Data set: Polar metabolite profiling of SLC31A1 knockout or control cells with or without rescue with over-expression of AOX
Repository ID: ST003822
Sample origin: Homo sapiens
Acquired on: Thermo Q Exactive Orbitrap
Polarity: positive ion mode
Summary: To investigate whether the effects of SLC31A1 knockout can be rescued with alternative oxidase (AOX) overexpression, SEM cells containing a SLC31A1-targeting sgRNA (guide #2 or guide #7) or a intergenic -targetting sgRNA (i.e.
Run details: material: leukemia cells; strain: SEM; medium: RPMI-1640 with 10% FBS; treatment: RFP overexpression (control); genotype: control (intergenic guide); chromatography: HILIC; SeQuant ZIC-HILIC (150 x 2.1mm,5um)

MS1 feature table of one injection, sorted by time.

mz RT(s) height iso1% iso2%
371.314 892 3.6e4 - -
200.165 892 3.1e4 - -
505.063 901 5.4e4 - -
154.044 903 5.7e4 - -
498.109 907 6.5e4 - -
315.174 910 3.1e4 - -
798.993 912 4.6e4 - -
222.112 923 3.0e4 - -
172.133 924 1.1e5 10 -
111.092 930 3.3e5 - -
184.181 930 1.9e5 13 -
159.149 930 5.5e4 - -
165.051 930 2.7e4 - -
828.085 932 2.5e4 - -
415.008 935 2.5e4 - -
279.093 943 2.7e4 - -
182.165 946 4.9e4 - -
102.055 951 2.6e5 - -
165.068 952 4.4e4 - -
220.925 952 3.2e4 - -
334.960 955 3.2e4 - -
146.165 958 3.0e5 - -
552.102 961 5.1e4 - -
557.053 961 2.9e4 - -
210.197 963 5.3e4 - -
111.092 968 2.7e5 - -
346.981 968 4.3e4 - -
182.078 969 1.3e5 18 -
180.045 971 6.0e4 - -
139.018 974 4.7e4 - -
400.886 975 5.2e4 - -
304.899 979 3.4e4 - -
367.092 980 2.7e4 - -
176.103 982 5.5e4 - -
352.971 983 3.7e4 - -
353.954 983 3.4e4 - -
322.909 989 5.3e4 - -
293.989 989 2.5e4 - -
274.994 994 8.1e4 - -
311.944 994 2.9e4 - -
335.944 996 2.5e4 - -
375.936 999 9.0e4 - -
163.071 1000 1.4e5 - -
293.005 1002 4.3e4 - -
575.086 1002 3.5e4 - -
370.981 1003 2.9e4 - -
124.041 1005 2.7e4 - -
141.051 1006 3.8e4 - -
163.033 1008 3.1e4 - -
256.984 1010 3.3e4 - -
440.942 1011 4.2e4 - -
452.880 1013 7.9e4 - -
239.027 1014 5.1e4 - -
298.993 1014 3.4e4 - -
158.165 1016 2.2e5 - -
244.933 1017 4.1e4 - -
119.040 1017 4.0e4 - -
351.936 1019 1.1e5 - -
280.983 1019 5.0e4 - -
219.983 1022 2.8e4 - -
175.119 1025 2.8e5 - -
185.127 1025 8.9e4 - -
156.948 1025 3.9e4 - -
315.970 1033 7.8e4 - -
221.017 1033 7.1e4 - -
198.001 1033 5.0e4 - -
273.960 1033 4.9e4 - -
390.876 1033 3.3e4 - -
120.972 1033 2.9e4 - -
136.076 1033 2.6e4 - -
418.892 1034 4.3e4 - -
140.959 1034 3.6e4 - -
137.050 1036 3.6e4 - -
278.903 1036 3.5e4 - -
393.946 1038 8.3e4 - -
197.017 1039 9.6e4 - -
297.959 1039 8.8e4 - -
135.077 1039 3.6e4 - -
122.006 1039 3.3e4 - -
166.090 1039 2.6e4 - -
218.936 1039 2.6e4 - -
161.050 1041 1.5e5 - -
179.061 1041 5.6e4 - -
344.891 1041 3.3e4 - -
160.901 1041 2.7e4 - -
374.902 1042 2.1e5 19 -
142.948 1042 6.8e4 - -
438.840 1042 6.0e4 - -
143.040 1044 1.6e5 - -
296.925 1044 1.3e5 - -
440.874 1044 2.6e4 - -
360.864 1044 2.5e4 - -
144.927 1045 3.8e5 - -
186.944 1045 1.4e5 13 16
164.930 1045 1.1e5 - -
362.897 1045 5.8e4 - -
184.920 1045 5.3e4 - -
422.865 1045 4.9e4 - -
202.934 1045 4.2e4 - -
266.915 1045 4.1e4 - -
